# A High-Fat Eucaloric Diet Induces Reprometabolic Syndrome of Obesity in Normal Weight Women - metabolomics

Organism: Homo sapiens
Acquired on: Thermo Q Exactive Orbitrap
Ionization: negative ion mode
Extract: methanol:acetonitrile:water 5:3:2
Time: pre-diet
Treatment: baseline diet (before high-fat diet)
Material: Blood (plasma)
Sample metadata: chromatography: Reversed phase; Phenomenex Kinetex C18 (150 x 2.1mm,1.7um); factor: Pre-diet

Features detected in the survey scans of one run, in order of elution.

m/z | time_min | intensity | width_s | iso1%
195.996 | 1.58 | 1.7e4 | 5 | -
649.010 | 1.59 | 3.3e5 | 5 | -
799.001 | 1.59 | 9.4e4 | 6 | 21
457.019 | 1.59 | 5.7e4 | 7 | -
576.952 | 1.59 | 4.3e4 | 6 | -
881.004 | 1.59 | 4.1e4 | 5 | -
494.950 | 1.59 | 3.7e4 | 6 | -
644.940 | 1.59 | 3.0e4 | 8 | -
278.996 | 1.59 | 2.9e4 | 11 | -
97.026 | 1.59 | 2.3e4 | 5 | -
72.113 | 1.59 | 1.8e4 | 2 | -
538.976 | 1.59 | 4.2e5 | 6 | 15
620.979 | 1.59 | 3.2e5 | 6 | 18
716.998 | 1.59 | 2.5e5 | 6 | 20
702.982 | 1.59 | 2.0e5 | 5 | 21
731.013 | 1.59 | 1.7e5 | 5 | 20
524.960 | 1.59 | 1.7e5 | 5 | -
375.015 | 1.59 | 1.0e5 | 7 | -
82.002 | 1.59 | 8.7e4 | 9 | -
554.990 | 1.59 | 6.6e4 | 6 | -
472.985 | 1.59 | 6.5e4 | 5 | -
770.972 | 1.59 | 5.7e4 | 4 | -
457.976 | 1.59 | 5.1e4 | 4 | -
592.947 | 1.59 | 5.0e4 | 5 | -
340.990 | 1.59 | 4.6e4 | 11 | -
658.954 | 1.59 | 4.5e4 | 5 | -
361.000 | 1.59 | 4.0e4 | 10 | -
590.968 | 1.59 | 3.9e4 | 6 | -
822.962 | 1.59 | 3.4e4 | 3 | -
674.951 | 1.59 | 3.2e4 | 7 | -
890.949 | 1.59 | 2.9e4 | 6 | -
607.967 | 1.59 | 2.8e4 | 5 | -
852.972 | 1.59 | 2.7e4 | 3 | -
264.016 | 1.59 | 2.7e4 | 10 | -
68.781 | 1.59 | 2.7e4 | 3 | -
309.105 | 1.59 | 2.1e4 | 4 | -
948.991 | 1.59 | 2.1e4 | 3 | -
180.041 | 1.59 | 1.7e4 | 6 | -
895.019 | 1.59 | 1.7e4 | 2 | -
94.003 | 1.59 | 1.7e4 | 3 | -
669.003 | 1.59 | 1.7e4 | 6 | -
86.023 | 1.60 | 4.4e5 | 2 | -
126.995 | 1.60 | 1.2e5 | 2 | -
124.000 | 1.60 | 1.1e5 | 9 | -
127.004 | 1.60 | 9.3e4 | 8 | -
127.006 | 1.60 | 5.1e4 | 12 | -
866.989 | 1.60 | 3.9e4 | 6 | -
108.005 | 1.60 | 3.4e4 | 11 | -
808.947 | 1.60 | 2.9e4 | 6 | -
155.032 | 1.60 | 2.9e4 | 8 | -
195.038 | 1.60 | 2.6e4 | 7 | -
181.022 | 1.60 | 1.9e4 | 2 | -
70.556 | 1.60 | 1.9e4 | 4 | -
135.030 | 1.60 | 1.6e4 | 1 | -
650.013 | 1.60 | 6.0e4 | 5 | 66
814.975 | 1.60 | 4.9e4 | 4 | -
785.990 | 1.60 | 2.1e4 | 3 | -
471.992 | 1.61 | 1.0e5 | 6 | -
896.978 | 1.61 | 3.4e4 | 4 | -
209.999 | 1.61 | 2.7e4 | 7 | -
553.995 | 1.61 | 9.7e4 | 5 | -
828.991 | 1.61 | 3.5e4 | 5 | -
786.943 | 1.61 | 3.3e4 | 4 | -
568.965 | 1.62 | 2.9e5 | 5 | 15
582.981 | 1.62 | 2.3e5 | 5 | 16
650.969 | 1.62 | 2.0e5 | 5 | 18
636.953 | 1.62 | 1.6e5 | 5 | 19
732.972 | 1.62 | 1.5e5 | 4 | 18
606.963 | 1.62 | 1.4e5 | 7 | -
718.956 | 1.62 | 1.4e5 | 4 | 17
688.968 | 1.62 | 9.9e4 | 7 | -
746.988 | 1.62 | 8.1e4 | 4 | -
442.992 | 1.62 | 7.7e4 | 6 | -
510.980 | 1.62 | 3.7e4 | 6 | -
824.920 | 1.62 | 3.5e4 | 4 | -
524.996 | 1.62 | 3.4e4 | 5 | -
882.962 | 1.62 | 3.4e4 | 4 | -
562.937 | 1.62 | 3.3e4 | 5 | -
520.970 | 1.62 | 3.2e4 | 5 | -
290.991 | 1.62 | 2.5e4 | 2 | -
525.963 | 1.62 | 2.3e4 | 5 | -
443.961 | 1.62 | 2.1e4 | 3 | -
143.020 | 1.63 | 4.2e5 | 4 | -
127.995 | 1.63 | 2.3e5 | 11 | -
210.007 | 1.63 | 1.4e5 | 11 | -
141.025 | 1.63 | 8.2e4 | 8 | -
227.101 | 1.63 | 7.6e4 | 7 | -
140.998 | 1.63 | 5.7e4 | 4 | -
762.962 | 1.63 | 3.2e4 | 3 | -
555.953 | 1.63 | 3.2e4 | 5 | -
802.918 | 1.63 | 2.5e4 | 3 | -
83.010 | 1.63 | 1.9e4 | 7 | -
100.008 | 1.63 | 1.9e4 | 5 | -
486.962 | 1.63 | 3.2e5 | 5 | -
500.978 | 1.63 | 2.7e5 | 5 | 11
664.984 | 1.63 | 1.4e5 | 5 | 22
307.985 | 1.63 | 9.7e4 | 6 | -
748.946 | 1.63 | 6.7e4 | 4 | -
734.930 | 1.63 | 6.2e4 | 4 | -
680.958 | 1.63 | 5.9e4 | 4 | -
140.971 | 1.63 | 5.6e4 | 4 | -
800.959 | 1.63 | 5.4e4 | 5 | -
510.944 | 1.63 | 5.3e4 | 6 | -
830.949 | 1.63 | 4.1e4 | 4 | -
508.965 | 1.63 | 3.4e4 | 8 | -
816.933 | 1.63 | 2.8e4 | 4 | -
67.986 | 1.63 | 2.4e4 | 13 | -
131.070 | 1.63 | 1.9e4 | 2 | -
360.990 | 1.64 | 1.2e5 | 6 | -
428.977 | 1.64 | 6.4e4 | 6 | -
704.942 | 1.64 | 4.8e4 | 5 | -
556.947 | 1.64 | 2.9e4 | 6 | -
690.925 | 1.64 | 2.1e4 | 5 | -
554.949 | 1.65 | 2.2e5 | 5 | -
442.957 | 1.65 | 1.4e5 | 6 | -
584.939 | 1.65 | 1.2e5 | 4 | -
622.937 | 1.65 | 9.6e4 | 5 | -
540.934 | 1.65 | 9.6e4 | 4 | -
666.942 | 1.65 | 7.9e4 | 4 | -
598.955 | 1.65 | 7.4e4 | 4 | -
488.960 | 1.65 | 5.2e4 | 5 | -
428.941 | 1.65 | 4.2e4 | 6 | -
140.999 | 1.65 | 3.4e4 | 2 | -
391.947 | 1.65 | 3.3e4 | 3 | -
412.946 | 1.65 | 2.9e4 | 5 | -
674.928 | 1.65 | 2.5e4 | 3 | -
426.961 | 1.65 | 2.2e4 | 5 | -
356.964 | 1.65 | 2.1e4 | 3 | -
215.129 | 1.65 | 2.1e4 | 1 | -
518.950 | 1.65 | 1.9e4 | 1 | -
404.959 | 1.66 | 4.3e5 | 4 | 11
418.975 | 1.66 | 3.9e5 | 5 | 12
472.946 | 1.66 | 2.2e5 | 4 | 13
346.974 | 1.66 | 1.2e5 | 5 | -
516.951 | 1.66 | 9.7e4 | 3 | -
113.980 | 1.66 | 8.9e4 | 14 | -
308.979 | 1.66 | 8.2e4 | 6 | -
652.927 | 1.66 | 7.8e4 | 4 | -
458.968 | 1.66 | 6.2e4 | 6 | -
592.926 | 1.66 | 3.9e4 | 3 | -
487.965 | 1.66 | 3.8e4 | 4 | -
720.915 | 1.66 | 3.6e4 | 3 | -
682.916 | 1.66 | 3.6e4 | 2 | -
578.911 | 1.66 | 3.4e4 | 3 | -
526.956 | 1.66 | 2.7e4 | 6 | -
510.923 | 1.66 | 2.7e4 | 4 | -
398.931 | 1.66 | 2.6e4 | 3 | -
336.972 | 1.66 | 4.2e5 | 4 | 11
360.954 | 1.66 | 2.1e5 | 5 | -
100.998 | 1.66 | 2.1e5 | 1 | -
278.987 | 1.66 | 1.2e5 | 5 | -
458.931 | 1.66 | 1.2e5 | 4 | -
570.924 | 1.66 | 1.1e5 | 3 | -
126.996 | 1.66 | 9.7e4 | 5 | -
444.951 | 1.66 | 6.4e4 | 3 | -
526.918 | 1.66 | 4.9e4 | 3 | -
414.962 | 1.66 | 4.3e4 | 6 | -
608.922 | 1.66 | 4.0e4 | 4 | -
668.900 | 1.66 | 3.1e4 | 2 | -
99.027 | 1.66 | 2.2e4 | 5 | -
750.903 | 1.66 | 1.9e4 | 2 | -
614.928 | 1.66 | 1.7e4 | 2 | -
390.943 | 1.67 | 3.4e5 | 3 | -
278.950 | 1.67 | 2.7e5 | 4 | -
420.933 | 1.67 | 2.1e5 | 3 | -
180.972 | 1.67 | 1.8e5 | 6 | -
434.949 | 1.67 | 1.4e5 | 3 | -
502.936 | 1.67 | 1.3e5 | 3 | -
488.921 | 1.67 | 1.3e5 | 3 | -
264.971 | 1.67 | 1.1e5 | 4 | -
248.961 | 1.67 | 8.8e4 | 4 | -
346.938 | 1.67 | 8.7e4 | 3 | -
376.964 | 1.67 | 8.2e4 | 4 | -
556.908 | 1.67 | 7.6e4 | 3 | -
332.959 | 1.67 | 6.7e4 | 5 | -
392.940 | 1.67 | 6.6e4 | 3 | -
542.892 | 1.67 | 5.7e4 | 2 | -
460.926 | 1.67 | 5.3e4 | 3 | -
444.915 | 1.67 | 5.3e4 | 4 | -
638.911 | 1.67 | 5.1e4 | 3 | -
430.936 | 1.67 | 5.0e4 | 3 | -
586.898 | 1.67 | 4.5e4 | 3 | -
124.014 | 1.67 | 4.0e4 | 6 | -
624.895 | 1.67 | 3.7e4 | 3 | -
490.917 | 1.67 | 3.5e4 | 3 | -
600.913 | 1.67 | 3.5e4 | 3 | -
109.985 | 1.67 | 3.1e4 | 16 | -
654.886 | 1.67 | 3.1e4 | 2 | -
112.980 | 1.67 | 3.0e4 | 4 | -
504.934 | 1.67 | 3.0e4 | 2 | -
496.908 | 1.67 | 2.9e4 | 3 | -
640.870 | 1.67 | 2.8e4 | 2 | -
526.897 | 1.67 | 2.7e4 | 1 | -
594.884 | 1.67 | 2.7e4 | 2 | -
400.946 | 1.67 | 2.6e4 | 2 | -
572.921 | 1.67 | 2.6e4 | 3 | -
512.902 | 1.67 | 2.5e4 | 3 | -
482.892 | 1.67 | 2.4e4 | 2 | -
436.946 | 1.67 | 2.4e4 | 2 | -
330.943 | 1.67 | 2.3e4 | 2 | -
308.940 | 1.67 | 3.3e5 | 3 | 8
210.962 | 1.67 | 2.8e5 | 4 | -
376.928 | 1.67 | 1.8e5 | 4 | -
406.917 | 1.67 | 1.7e5 | 3 | -
338.930 | 1.67 | 1.5e5 | 3 | -
352.946 | 1.67 | 1.3e5 | 3 | -
76.987 | 1.67 | 1.2e5 | 7 | -
362.949 | 1.67 | 1.2e5 | 3 | -
196.983 | 1.67 | 1.1e5 | 5 | -
348.933 | 1.67 | 1.0e5 | 3 | -
280.945 | 1.67 | 9.1e4 | 3 | -
474.905 | 1.67 | 8.7e4 | 3 | -
378.923 | 1.67 | 7.2e4 | 3 | -
572.882 | 1.67 | 5.6e4 | 2 | -
446.910 | 1.67 | 5.3e4 | 3 | -
518.910 | 1.67 | 4.6e4 | 3 | -
504.895 | 1.67 | 4.5e4 | 3 | -
408.915 | 1.67 | 4.1e4 | 3 | -
422.931 | 1.67 | 3.9e4 | 3 | -
416.920 | 1.67 | 3.8e4 | 3 | -
340.928 | 1.67 | 3.4e4 | 2 | -
450.923 | 1.67 | 3.3e4 | 2 | -
112.988 | 1.67 | 3.3e4 | 4 | -
558.866 | 1.67 | 3.3e4 | 2 | -
112.981 | 1.67 | 3.1e4 | 3 | -
532.926 | 1.67 | 3.1e4 | 2 | -
262.956 | 1.67 | 3.1e4 | 3 | -
256.966 | 1.67 | 3.0e4 | 2 | -
476.900 | 1.67 | 3.0e4 | 2 | -
414.905 | 1.67 | 2.9e4 | 2 | -
512.881 | 1.67 | 2.9e4 | 2 | -
430.900 | 1.67 | 2.9e4 | 3 | -
354.943 | 1.67 | 2.7e4 | 2 | -
143.969 | 1.67 | 2.7e4 | 3 | -
342.949 | 1.67 | 2.7e4 | 4 | -
158.006 | 1.67 | 2.5e4 | 4 | -
240.952 | 1.68 | 1.5e5 | 3 | -
392.902 | 1.68 | 1.1e5 | 3 | -
436.907 | 1.68 | 4.9e4 | 2 | -
242.950 | 1.68 | 2.5e4 | 2 | -
528.855 | 1.68 | 2.0e4 | 2 | -
74.023 | 1.69 | 3.7e5 | 42 | -
75.007 | 1.69 | 2.5e5 | 11 | -
114.979 | 1.69 | 1.8e5 | 5 | -
254.968 | 1.69 | 1.6e5 | 3 | -
182.967 | 1.69 | 8.8e4 | 5 | -
460.889 | 1.69 | 5.8e4 | 3 | -
484.850 | 1.69 | 3.5e4 | 2 | -
76.003 | 1.69 | 3.3e4 | 14 | -
326.912 | 1.69 | 3.0e4 | 2 | -
346.917 | 1.69 | 2.8e4 | 2 | -
394.898 | 1.69 | 2.8e4 | 3 | -
137.995 | 1.69 | 2.7e4 | 3 | -
114.030 | 1.69 | 2.3e4 | 5 | -
106.013 | 1.69 | 2.1e4 | 2 | -
294.924 | 1.69 | 2.1e5 | 3 | -
324.914 | 1.69 | 1.4e5 | 3 | -
226.936 | 1.69 | 1.1e5 | 3 | -
264.935 | 1.69 | 1.1e5 | 5 | -
158.969 | 1.69 | 1.1e5 | 3 | -
362.912 | 1.69 | 9.8e4 | 3 | -
378.886 | 1.69 | 9.1e4 | 3 | -
250.955 | 1.69 | 9.1e4 | 4 | -
364.907 | 1.69 | 7.7e4 | 3 | -
318.943 | 1.69 | 4.7e4 | 5 | -
422.892 | 1.69 | 4.5e4 | 3 | -
296.920 | 1.69 | 4.5e4 | 3 | -
432.894 | 1.69 | 4.4e4 | 3 | -
476.863 | 1.69 | 4.3e4 | 2 | -
490.879 | 1.69 | 4.3e4 | 2 | -
408.876 | 1.69 | 4.1e4 | 2 | -
380.882 | 1.69 | 3.8e4 | 2 | -
500.824 | 1.69 | 3.7e4 | 2 | -
448.869 | 1.69 | 3.5e4 | 2 | -
446.874 | 1.69 | 3.3e4 | 2 | -
400.889 | 1.69 | 3.1e4 | 3 | -
362.891 | 1.69 | 3.0e4 | 2 | -
462.884 | 1.69 | 2.9e4 | 2 | -
198.941 | 1.69 | 2.8e4 | 2 | -
358.922 | 1.69 | 2.8e4 | 2 | -
462.848 | 1.69 | 2.8e4 | 2 | -
332.922 | 1.69 | 2.6e4 | 4 | -
544.850 | 1.69 | 2.5e4 | 2 | -
85.003 | 1.70 | 2.3e5 | 13 | -
144.953 | 1.70 | 2.0e5 | 3 | -
192.957 | 1.70 | 2.0e5 | 5 | -
196.947 | 1.70 | 1.8e5 | 4 | -
280.909 | 1.70 | 1.3e5 | 3 | -
218.963 | 1.70 | 1.2e5 | 4 | -
310.898 | 1.70 | 1.1e5 | 2 | -
266.929 | 1.70 | 1.1e5 | 3 | -
212.921 | 1.70 | 9.4e4 | 3 | -
350.891 | 1.70 | 9.3e4 | 3 | -
334.917 | 1.70 | 9.2e4 | 3 | -
320.901 | 1.70 | 8.3e4 | 3 | -
296.883 | 1.70 | 8.1e4 | 2 | -
229.060 | 1.70 | 7.5e4 | 4 | -
264.914 | 1.70 | 7.4e4 | 3 | -
248.940 | 1.70 | 7.0e4 | 9 | -
332.901 | 1.70 | 6.6e4 | 3 | -
268.888 | 1.70 | 6.2e4 | 3 | -
364.870 | 1.70 | 5.4e4 | 3 | -
348.896 | 1.70 | 5.3e4 | 3 | -
282.903 | 1.70 | 5.3e4 | 2 | -
348.875 | 1.70 | 5.3e4 | 3 | -
418.879 | 1.70 | 5.0e4 | 3 | -
200.890 | 1.70 | 4.8e4 | 4 | -
418.821 | 1.70 | 4.3e4 | 2 | -
404.863 | 1.70 | 4.3e4 | 2 | -
366.865 | 1.70 | 4.0e4 | 2 | -
470.835 | 1.70 | 3.8e4 | 2 | -
486.809 | 1.70 | 3.7e4 | 2 | -
394.860 | 1.70 | 3.5e4 | 2 | -
280.888 | 1.70 | 3.4e4 | 2 | -
243.075 | 1.70 | 3.3e4 | 5 | -
416.863 | 1.70 | 3.3e4 | 3 | -
402.905 | 1.70 | 3.2e4 | 3 | -
184.925 | 1.70 | 3.0e4 | 3 | -
344.907 | 1.70 | 2.8e4 | 2 | -
278.930 | 1.70 | 2.5e4 | 4 | -
260.945 | 1.70 | 2.4e4 | 2 | -
316.927 | 1.70 | 2.3e4 | 4 | -
129.975 | 1.70 | 2.1e4 | 3 | -
100.963 | 1.71 | 3.0e5 | 5 | -
250.898 | 1.71 | 1.9e5 | 3 | -
252.914 | 1.71 | 1.3e5 | 3 | -
168.951 | 1.71 | 1.0e5 | 6 | -
236.940 | 1.71 | 1.0e5 | 5 | -
336.875 | 1.71 | 9.7e4 | 3 | -
266.872 | 1.71 | 7.8e4 | 3 | -
334.860 | 1.71 | 7.3e4 | 3 | -
402.847 | 1.71 | 4.6e4 | 2 | -
118.930 | 1.71 | 4.4e4 | 4 | -
352.849 | 1.71 | 4.0e4 | 2 | -
386.873 | 1.71 | 3.7e4 | 3 | -
304.928 | 1.71 | 3.5e4 | 4 | -
388.889 | 1.71 | 3.1e4 | 2 | -
276.920 | 1.71 | 2.8e4 | 2 | -
131.045 | 1.71 | 2.5e4 | 4 | -
132.029 | 1.71 | 2.5e4 | 3 | -
360.881 | 1.71 | 2.1e4 | 2 | -
239.093 | 1.71 | 8.2e4 | 2 | -
261.135 | 1.71 | 7.1e4 | 2 | -
111.019 | 1.72 | 2.0e5 | 9 | -
159.102 | 1.72 | 1.2e5 | 2 | -
229.145 | 1.72 | 1.2e5 | 3 | -
138.030 | 1.72 | 9.1e4 | 5 | -
318.886 | 1.72 | 8.5e4 | 3 | -
216.898 | 1.72 | 6.8e4 | 4 | -
222.903 | 1.72 | 6.5e4 | 4 | -
302.912 | 1.72 | 5.8e4 | 7 | -
290.891 | 1.72 | 5.3e4 | 2 | -
284.886 | 1.72 | 4.8e4 | 3 | -
120.019 | 1.72 | 4.5e4 | 11 | -
182.056 | 1.72 | 4.4e4 | 6 | -
168.041 | 1.72 | 4.0e4 | 6 | -
160.949 | 1.72 | 3.6e4 | 4 | -
262.904 | 1.72 | 3.6e4 | 3 | -
205.087 | 1.72 | 3.3e4 | 2 | -
330.891 | 1.72 | 3.3e4 | 2 | -
340.881 | 1.72 | 3.0e4 | 2 | -
300.860 | 1.72 | 2.6e4 | 2 | -
252.896 | 1.72 | 2.5e4 | 2 | -
171.102 | 1.73 | 3.8e5 | 4 | 10
149.060 | 1.73 | 3.2e5 | 2 | -
246.075 | 1.73 | 3.0e5 | 2 | -
133.065 | 1.73 | 2.7e5 | 2 | -
232.059 | 1.73 | 1.7e5 | 2 | -
234.924 | 1.73 | 1.7e5 | 7 | -
256.920 | 1.73 | 1.2e5 | 7 | -
164.046 | 1.73 | 1.1e5 | 9 | -
257.066 | 1.73 | 7.9e4 | 5 | -
116.958 | 1.73 | 7.3e4 | 7 | -
134.046 | 1.73 | 6.4e4 | 4 | -
141.029 | 1.73 | 6.4e4 | 8 | -
193.073 | 1.73 | 5.5e4 | 7 | -
166.936 | 1.73 | 5.4e4 | 6 | -
294.876 | 1.73 | 4.3e4 | 2 | -
180.939 | 1.73 | 4.0e4 | 5 | -
246.930 | 1.73 | 3.5e4 | 3 | -
268.912 | 1.73 | 3.2e4 | 6 | -
156.041 | 1.73 | 2.8e4 | 5 | -
137.054 | 1.73 | 2.7e4 | 8 | -
130.050 | 1.73 | 2.1e4 | 2 | -
93.027 | 1.73 | 2.1e4 | 5 | -
225.060 | 1.73 | 2.1e5 | 2 | -
214.145 | 1.73 | 1.8e5 | 2 | -
96.019 | 1.73 | 4.2e4 | 8 | -
287.044 | 1.74 | 4.3e5 | 2 | 10
225.065 | 1.74 | 4.1e5 | 2 | -
397.151 | 1.74 | 3.0e5 | 2 | -
125.034 | 1.74 | 3.0e5 | 9 | -
159.117 | 1.74 | 2.9e5 | 2 | -
107.024 | 1.74 | 2.9e5 | 10 | -
299.071 | 1.74 | 2.5e5 | 2 | -
245.067 | 1.74 | 2.4e5 | 2 | -
301.060 | 1.74 | 1.5e5 | 2 | -
309.026 | 1.74 | 1.4e5 | 2 | -
321.148 | 1.74 | 1.2e5 | 2 | -
178.066 | 1.74 | 1.2e5 | 2 | -
